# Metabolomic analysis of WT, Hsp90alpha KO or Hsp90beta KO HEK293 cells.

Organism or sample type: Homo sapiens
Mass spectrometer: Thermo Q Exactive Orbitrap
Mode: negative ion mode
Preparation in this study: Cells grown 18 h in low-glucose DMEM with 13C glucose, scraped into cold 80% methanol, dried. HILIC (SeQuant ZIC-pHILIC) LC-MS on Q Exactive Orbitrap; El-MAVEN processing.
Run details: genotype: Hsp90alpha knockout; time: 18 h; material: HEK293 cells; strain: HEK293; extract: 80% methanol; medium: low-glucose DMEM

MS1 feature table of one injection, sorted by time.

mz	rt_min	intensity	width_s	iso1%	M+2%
150.020	11.54	6.5e4	15	-	-
101.362	11.54	3.2e4	9	-	-
289.056	11.56	3.3e5	12	-	-
131.990	11.56	3.3e5	14	-	-
241.012	11.56	2.9e5	15	-	-
766.121	11.56	2.4e5	13	-	-
461.096	11.56	1.9e5	11	-	-
214.033	11.56	1.5e5	18	-	-
132.015	11.56	1.5e5	7	-	-
290.060	11.56	1.3e5	8	-	-
83.579	11.56	1.3e5	11	-	-
283.105	11.56	1.1e5	13	-	-
427.088	11.56	9.7e4	9	-	-
289.026	11.56	9.4e4	8	-	-
157.062	11.56	4.3e4	12	-	-
229.998	11.56	3.9e4	6	-	-
90.527	11.56	3.4e4	7	-	-
78.636	11.56	3.3e4	12	-	-
132.040	11.58	1.7e5	9	-	-
129.092	11.58	1.4e5	57	-	-
127.040	11.58	1.4e5	104	-	-
94.972	11.58	1.4e5	18	-	-
266.005	11.58	1.1e5	13	-	-
303.023	11.58	8.5e4	8	-	-
106.093	11.58	8.5e4	6	-	-
418.069	11.58	8.1e4	11	-	-
320.055	11.58	3.2e4	7	-	-
114.056	11.60	3.8e5	257	-	-
143.035	11.60	2.4e5	125	-	-
78.959	11.60	2.2e5	6	-	-
245.097	11.60	1.9e5	12	-	-
116.007	11.60	1.3e5	13	-	-
132.019	11.60	1.3e5	15	-	-
187.072	11.60	1.1e5	7	-	-
326.109	11.60	1.1e5	18	-	-
259.057	11.60	1.0e5	7	-	-
168.789	11.60	6.4e4	7	-	-
231.955	11.60	5.1e4	15	-	-
616.157	11.60	4.1e4	11	-	-
256.060	11.62	3.7e5	12	-	-
171.139	11.62	2.7e5	418	-	-
217.083	11.62	2.4e5	14	-	-
71.014	11.62	2.3e5	18	-	-
312.094	11.62	2.2e5	12	-	-
251.988	11.62	1.2e5	9	-	-
132.012	11.62	9.8e4	17	-	-
469.083	11.62	9.7e4	12	-	-
191.986	11.62	9.5e4	13	-	-
247.093	11.64	3.6e5	12	-	-
455.068	11.64	2.9e5	11	-	-
305.066	11.64	2.3e5	13	-	-
125.024	11.64	1.8e5	23	-	-
227.202	11.64	1.5e5	55	-	-
132.042	11.64	1.2e5	13	-	-
439.106	11.64	1.1e5	8	-	-
398.025	11.64	8.5e4	14	-	-
70.275	11.64	8.4e4	6	-	-
278.981	11.64	7.7e4	14	-	-
119.054	11.64	7.5e4	40	-	-
219.034	11.64	7.0e4	13	-	-
303.059	11.66	4.1e5	11	-	-
601.108	11.66	2.9e5	8	-	-
179.062	11.66	2.5e5	13	-	-
141.019	11.66	1.7e5	22	-	-
304.061	11.66	1.7e5	15	-	-
204.004	11.66	1.6e5	13	-	-
95.976	11.66	1.6e5	28	-	-
238.980	11.66	1.2e5	11	-	-
213.017	11.66	1.1e5	15	-	-
94.030	11.66	8.5e4	13	-	-
193.026	11.66	8.2e4	14	-	-
178.992	11.66	8.0e4	8	-	-
323.047	11.66	7.6e4	11	-	-
532.117	11.66	3.3e4	6	-	-
607.135	11.68	4.2e5	13	25	9
144.066	11.68	3.9e5	18	-	-
170.046	11.68	3.6e5	12	-	-
143.071	11.68	2.8e5	423	-	-
157.087	11.68	2.6e5	417	-	-
189.989	11.68	2.5e5	17	-	-
99.009	11.68	2.3e5	27	-	-
117.056	11.68	2.0e5	110	-	-
137.024	11.68	1.9e5	417	-	-
447.102	11.68	1.9e5	11	-	-
165.019	11.68	1.6e5	8	-	-
412.041	11.68	1.4e5	8	-	-
277.033	11.68	1.4e5	5	-	-
116.972	11.68	1.1e5	13	-	-
192.070	11.68	1.0e5	11	-	-
483.114	11.68	1.0e5	9	-	-
239.129	11.68	8.5e4	13	-	-
130.060	11.68	8.4e4	12	-	-
343.075	11.68	7.6e4	8	-	-
378.026	11.68	6.9e4	7	-	-
168.028	11.68	6.6e4	12	-	-
473.146	11.68	6.6e4	11	-	-
144.030	11.70	2.9e5	16	-	-
221.025	11.70	2.1e5	64	-	-
269.089	11.70	2.0e5	17	-	-
489.113	11.70	1.9e5	8	-	-
140.035	11.70	1.9e5	62	-	-
146.040	11.70	1.6e5	10	-	-
185.076	11.70	1.4e5	14	-	-
358.008	11.70	1.2e5	8	-	-
247.039	11.70	1.2e5	14	-	-
142.020	11.70	1.2e5	35	-	-
270.102	11.70	1.1e5	22	-	-
175.047	11.70	8.2e4	9	-	-
184.061	11.70	8.0e4	13	-	-
103.031	11.70	7.7e4	23	-	-
156.991	11.70	7.7e4	17	-	-
247.971	11.70	6.0e4	13	-	-
142.014	11.70	5.9e4	24	-	-
179.072	11.70	4.1e4	11	-	-
364.518	11.70	3.4e4	9	-	-
629.119	11.72	1.0e5	10	-	-
127.004	11.72	9.3e4	54	-	-
130.061	11.72	9.1e4	12	-	-
167.046	11.72	7.5e4	27	-	-
538.110	11.72	7.4e4	7	-	-
72.989	11.72	6.6e4	7	-	-
250.049	11.72	6.5e4	8	-	-
382.052	11.72	6.3e4	10	-	-
190.999	11.72	3.3e4	11	-	-
558.371	11.72	3.1e4	5	-	-
179.014	11.74	1.4e5	48	-	-
615.181	11.74	9.7e4	7	-	-
213.026	11.74	5.9e4	31	-	-
183.041	11.74	5.7e4	11	-	-
116.928	11.74	5.6e4	13	-	-
178.051	11.74	5.2e4	13	-	-
138.056	11.74	4.6e4	19	-	-
217.003	11.76	3.6e5	82	-	-
609.160	11.76	9.6e4	8	-	-
139.051	11.76	7.8e4	31	-	-
259.036	11.76	7.5e4	10	-	-
138.031	11.76	7.0e4	16	-	-
140.046	11.76	5.6e4	36	-	-
180.066	11.76	5.0e4	13	-	-
168.066	11.76	4.2e4	7	-	-
115.076	11.78	1.6e5	372	-	-
544.098	11.78	1.4e5	10	-	-
376.079	11.78	1.4e5	8	-	-
163.052	11.78	1.3e5	10	-	-
204.051	11.78	1.2e5	11	-	-
324.087	11.78	1.0e5	6	-	-
275.125	11.78	8.7e4	10	-	-
242.052	11.78	7.9e4	7	-	-
290.088	11.78	6.7e4	6	-	-
390.095	11.78	6.6e4	7	-	-
153.019	11.78	6.3e4	10	-	-
199.134	11.78	5.8e4	13	-	-
126.905	11.78	5.6e4	14	-	-
201.088	11.78	5.3e4	12	-	-
207.061	11.78	5.0e4	7	-	-
113.989	11.78	4.7e4	22	-	-
220.887	11.78	4.4e4	11	-	-
135.020	11.78	4.0e4	36	-	-
219.051	11.78	3.5e4	11	-	-
274.104	11.80	3.0e5	10	-	-
140.012	11.80	2.0e5	17	-	-
313.115	11.80	1.6e5	12	-	-
550.126	11.80	1.2e5	7	-	-
354.098	11.80	9.7e4	8	-	-
304.044	11.80	9.2e4	8	-	-
528.136	11.80	8.7e4	7	-	-
307.054	11.80	7.7e4	8	-	-
209.009	11.80	6.1e4	18	-	-
341.018	11.80	6.0e4	6	-	-
128.072	11.80	5.8e4	22	-	-
318.043	11.80	5.6e4	7	-	-
260.125	11.80	4.9e4	14	-	-
558.170	11.80	4.3e4	5	-	-
234.158	11.80	3.3e4	23	-	-
207.044	11.82	4.1e5	12	-	-
404.126	11.82	1.7e5	8	-	-
487.091	11.82	1.1e5	7	-	-
362.079	11.82	7.2e4	5	-	-
626.198	11.82	6.9e4	5	-	-
611.149	11.82	6.5e4	24	-	-
331.000	11.82	6.2e4	25	-	-
279.019	11.82	6.1e4	8	-	-
296.108	11.82	6.1e4	7	-	-
145.014	11.82	6.0e4	18	-	-
481.102	11.82	5.6e4	8	-	-
173.045	11.82	5.2e4	25	-	-
91.031	11.82	5.0e4	12	-	-
202.063	11.82	4.6e4	11	-	-
155.035	11.82	4.4e4	35	-	-
172.098	11.82	4.2e4	8	-	-
272.089	11.82	3.7e4	6	-	-
319.037	11.84	3.3e5	10	-	-
156.030	11.84	2.8e5	23	-	-
401.015	11.84	2.5e5	16	21	19
200.056	11.84	1.7e5	25	-	-
201.025	11.84	1.5e5	45	-	-
171.041	11.84	1.2e5	23	-	-
123.009	11.84	1.0e5	23	-	-
120.012	11.84	8.8e4	7	-	-
175.025	11.84	8.5e4	17	-	-
